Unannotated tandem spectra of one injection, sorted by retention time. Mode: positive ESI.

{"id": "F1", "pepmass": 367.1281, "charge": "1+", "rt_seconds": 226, "ms2": [[160.040, 100], [217.061, 43], [335.101, 25], [220.040, 16], [90.054, 9], [234.055, 8], [208.094, 7], [176.068, 7], [116.069, 6], [114.036, 6], [200.035, 5], [232.060, 5], [317.091, 4], [203.079, 4], [91.053, 3], [367.126, 3]]}

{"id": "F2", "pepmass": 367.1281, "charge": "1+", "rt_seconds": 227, "ms2": [[160.009, 100], [208.060, 19], [335.114, 18], [309.011, 12], [232.121, 6], [340.083, 5]]}

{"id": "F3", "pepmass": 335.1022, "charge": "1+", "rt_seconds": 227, "ms2": [[160.040, 100], [176.068, 69], [217.061, 28], [189.067, 19], [222.041, 15], [204.031, 12], [114.035, 10], [91.053, 10], [220.040, 5], [303.136, 5], [250.065, 3]]}

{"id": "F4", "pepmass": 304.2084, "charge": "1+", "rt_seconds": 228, "ms2": [[304.208, 100], [145.048, 23], [227.124, 15], [125.094, 14], [245.135, 9], [144.100, 7], [103.038, 7], [215.125, 4], [143.105, 4], [97.100, 4], [198.121, 3], [236.100, 3], [272.077, 1], [107.084, 1], [204.120, 1], [240.131, 1], [185.114, 1]]}

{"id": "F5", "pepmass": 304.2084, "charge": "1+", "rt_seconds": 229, "ms2": [[245.089, 100], [272.037, 50], [227.133, 25], [144.993, 17], [286.181, 14], [125.087, 5], [287.130, 4], [215.073, 4], [190.104, 3]]}

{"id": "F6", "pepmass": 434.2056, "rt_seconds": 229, "ms2": [[98.983, 100], [100.111, 74], [210.947, 31], [208.950, 12], [212.943, 8], [133.084, 5], [269.013, 5], [322.910, 3]]}

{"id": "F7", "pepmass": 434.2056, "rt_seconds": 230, "ms2": [[417.302, 100], [322.891, 56], [320.956, 42], [323.969, 23], [416.045, 20], [321.953, 19], [269.103, 17], [325.058, 9], [160.095, 9], [335.161, 7], [302.734, 7], [210.917, 7], [320.021, 5], [209.971, 5], [349.169, 4], [347.189, 4], [212.889, 4], [390.194, 3], [317.784, 3]]}

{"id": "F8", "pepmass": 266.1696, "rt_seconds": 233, "ms2": [[248.121, 100], [249.088, 43], [207.146, 18], [152.121, 14], [192.164, 11], [238.160, 9], [182.202, 7], [195.077, 7], [179.116, 7], [204.122, 7], [200.182, 6], [128.950, 6], [233.974, 5], [121.915, 5], [190.189, 5], [181.218, 4], [223.196, 4], [193.953, 4], [177.144, 4], [221.126, 4], [225.044, 3]]}

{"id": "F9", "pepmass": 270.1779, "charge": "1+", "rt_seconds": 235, "ms2": [[201.104, 100], [200.100, 71], [231.918, 20], [172.078, 8], [241.914, 7], [171.074, 6]]}

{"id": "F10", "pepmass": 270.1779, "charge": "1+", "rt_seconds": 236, "ms2": [[201.131, 100], [200.030, 84], [253.199, 28], [225.143, 5], [229.997, 5], [243.289, 5], [189.100, 5], [254.166, 5], [235.119, 4], [188.009, 4], [239.218, 3]]}

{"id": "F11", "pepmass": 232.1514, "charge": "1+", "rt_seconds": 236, "ms2": [[232.151, 100], [173.078, 40], [174.125, 28], [144.100, 7], [144.061, 5], [92.042, 4], [226.942, 4], [148.149, 4], [217.005, 4]]}

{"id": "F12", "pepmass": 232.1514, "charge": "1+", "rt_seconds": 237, "ms2": [[215.102, 100], [172.940, 64], [214.190, 51], [197.086, 18], [188.101, 13], [113.130, 13], [203.963, 11], [184.036, 11], [162.206, 9], [211.988, 9], [144.092, 9], [155.086, 9], [119.122, 8], [198.088, 6], [159.857, 6], [174.133, 5], [195.912, 4]]}

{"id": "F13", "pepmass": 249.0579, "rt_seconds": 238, "ms2": [[231.166, 100], [176.151, 19], [232.110, 17], [161.017, 10], [146.948, 9], [217.245, 9], [207.178, 8], [173.108, 6], [177.145, 5], [205.245, 5], [195.079, 5], [229.919, 5], [219.065, 4], [150.072, 4], [135.104, 3], [165.072, 3], [193.228, 3], [213.122, 3]]}

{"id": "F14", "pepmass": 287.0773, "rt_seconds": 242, "ms2": [[177.046, 100], [269.101, 32], [255.028, 16], [224.949, 6], [228.115, 4], [169.163, 3], [251.126, 3]]}

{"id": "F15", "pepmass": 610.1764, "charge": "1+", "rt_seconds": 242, "ms2": [[355.065, 100], [285.005, 30], [221.081, 29], [299.057, 18], [281.047, 17], [149.043, 17], [400.979, 12], [239.092, 10], [415.029, 7], [344.972, 5], [418.989, 5], [266.996, 3]]}

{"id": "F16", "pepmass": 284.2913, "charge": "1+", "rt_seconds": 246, "ms2": [[252.170, 100], [266.259, 86], [200.090, 60], [267.173, 51], [214.099, 26], [256.227, 19], [239.286, 15], [248.224, 13], [210.113, 13], [242.969, 12], [225.018, 10], [185.061, 8], [203.067, 7], [153.144, 6], [158.078, 6], [241.980, 6], [240.098, 5], [163.117, 5], [222.122, 4], [236.015, 4], [208.941, 4], [257.066, 4], [231.239, 4], [166.126, 3], [249.164, 3], [223.008, 3], [195.132, 3]]}

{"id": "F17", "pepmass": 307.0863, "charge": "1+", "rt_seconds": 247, "ms2": [[246.985, 100], [289.165, 86], [275.116, 24], [181.086, 20], [248.863, 17], [261.278, 16], [173.148, 11], [233.132, 11], [271.111, 8], [280.251, 8], [205.235, 8], [266.202, 8], [148.941, 8], [264.080, 7], [176.127, 6], [177.198, 6], [279.136, 5], [290.032, 3], [245.724, 3], [220.036, 3]]}

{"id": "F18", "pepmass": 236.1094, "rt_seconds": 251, "ms2": [[138.126, 100], [212.894, 91], [159.063, 32], [222.890, 28], [189.878, 23], [171.868, 17], [194.883, 15], [227.922, 15], [199.873, 8]]}

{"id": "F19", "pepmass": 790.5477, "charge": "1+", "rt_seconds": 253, "ms2": [[605.601, 100], [786.029, 29], [772.134, 22], [772.930, 13], [754.767, 11], [688.199, 10], [655.625, 10], [727.860, 7], [568.079, 7], [710.953, 6], [747.600, 6], [454.268, 6], [745.974, 6], [527.716, 5], [606.446, 5], [753.697, 5], [692.771, 5], [701.488, 5], [705.984, 5], [702.935, 3], [760.959, 3]]}

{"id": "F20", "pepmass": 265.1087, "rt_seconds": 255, "ms2": [[265.108, 100], [222.973, 70], [223.974, 54], [188.979, 16], [237.113, 12], [122.070, 11], [247.238, 9], [247.053, 8], [247.164, 6], [216.973, 6], [206.137, 5], [135.114, 5], [220.086, 5], [109.100, 4], [207.120, 4], [97.100, 4], [247.204, 3], [170.946, 3], [123.078, 3], [149.136, 2], [117.062, 2], [137.092, 2], [120.080, 2]]}

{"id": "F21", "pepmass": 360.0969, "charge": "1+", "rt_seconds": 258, "ms2": [[242.005, 100], [219.928, 14], [342.229, 8], [301.090, 7], [141.064, 5], [343.229, 4], [221.044, 3]]}

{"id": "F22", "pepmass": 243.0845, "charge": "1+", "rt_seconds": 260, "ms2": [[225.131, 100], [226.228, 49], [215.237, 35], [173.099, 19], [207.161, 17], [198.904, 17], [201.128, 9], [183.023, 9], [197.175, 7], [169.099, 6], [211.082, 5], [138.121, 5], [140.098, 5], [158.803, 3], [150.952, 3]]}

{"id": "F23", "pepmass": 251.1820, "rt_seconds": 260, "ms2": [[227.922, 100], [237.918, 30], [241.984, 19], [117.089, 16], [209.912, 8], [223.974, 6], [181.095, 4], [153.069, 4], [233.148, 4], [233.188, 4], [215.175, 3], [233.033, 3], [209.062, 3]]}

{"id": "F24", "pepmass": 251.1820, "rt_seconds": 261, "ms2": [[175.079, 100], [233.196, 93], [117.117, 92], [135.127, 22], [193.148, 20], [205.064, 15], [177.054, 14], [189.081, 10], [191.070, 7], [115.013, 5], [121.071, 5], [215.144, 5], [209.023, 4], [223.179, 4], [154.024, 4], [141.017, 3]]}

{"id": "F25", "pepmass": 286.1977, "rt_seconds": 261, "ms2": [[286.197, 100], [177.065, 38], [227.124, 31], [125.094, 6], [224.962, 3], [143.105, 2], [144.100, 2], [168.074, 2], [124.998, 2], [226.998, 2], [160.975, 2], [222.965, 1], [168.993, 1], [226.006, 1]]}

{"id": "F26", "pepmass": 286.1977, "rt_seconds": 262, "ms2": [[227.051, 100], [269.237, 57], [268.060, 50], [242.131, 40], [177.150, 16], [251.133, 11], [243.071, 9], [245.044, 8], [258.161, 7], [226.159, 5], [154.123, 5], [184.131, 5], [79.084, 5], [225.055, 5], [170.132, 5], [168.122, 4], [198.146, 4], [111.152, 4], [223.012, 4], [202.024, 4], [254.172, 3], [141.127, 3]]}

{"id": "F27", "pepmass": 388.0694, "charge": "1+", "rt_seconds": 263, "ms2": [[371.253, 100], [370.272, 27], [353.300, 7], [183.024, 7], [358.090, 6], [341.115, 5], [326.108, 5], [299.160, 5], [352.224, 4], [343.229, 4], [274.339, 4], [262.159, 4], [267.137, 4], [344.181, 4], [345.170, 4], [220.134, 4], [330.234, 4], [325.031, 3], [283.035, 3]]}

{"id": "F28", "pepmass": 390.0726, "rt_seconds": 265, "ms2": [[373.285, 100], [372.129, 48], [327.151, 39], [346.098, 21], [288.148, 19], [330.161, 16], [345.355, 13], [274.248, 13], [382.033, 11], [273.035, 9], [300.061, 9], [356.205, 8], [229.199, 7], [331.119, 7], [305.029, 7], [249.023, 7], [332.061, 7], [291.131, 6], [280.079, 6], [380.828, 6], [256.245, 6], [276.189, 6], [240.220, 6], [185.213, 6], [286.092, 5], [289.936, 5], [309.997, 5], [312.087, 5]]}

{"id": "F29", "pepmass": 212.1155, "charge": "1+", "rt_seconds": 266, "ms2": [[142.099, 100], [194.042, 62], [195.145, 13], [119.116, 13], [166.149, 12], [170.046, 10], [94.075, 8], [130.100, 7], [148.126, 7], [109.139, 7], [110.044, 5], [146.962, 5], [123.108, 5], [175.059, 4], [168.175, 4]]}

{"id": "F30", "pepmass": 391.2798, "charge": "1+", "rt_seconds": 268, "ms2": [[148.939, 100], [280.097, 88], [279.193, 64], [150.012, 62], [374.057, 29], [166.986, 28], [113.062, 27], [261.311, 22], [114.148, 19], [375.097, 19], [262.200, 18], [167.985, 10], [307.014, 6], [360.119, 6], [349.132, 5], [331.991, 5], [357.175, 5], [333.007, 5], [334.017, 5], [350.974, 5], [356.076, 4], [260.290, 4]]}

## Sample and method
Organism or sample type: Homo sapiens
MS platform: LTQ Orbitrap Velos
Preparation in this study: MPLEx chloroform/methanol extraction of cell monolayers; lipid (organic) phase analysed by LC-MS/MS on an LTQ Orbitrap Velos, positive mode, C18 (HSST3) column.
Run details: treatment: pandemic H1N1 influenza virus (Cal04); method: lipidomics LC-MS/MS, positive mode, C18 column, LTQ Orbitrap Velos; extract: MPLEx chloroform/methanol, organic phase (lipids); strain: Calu-3; time: 0 h; material: cultured lung cells, lipid extract
Title: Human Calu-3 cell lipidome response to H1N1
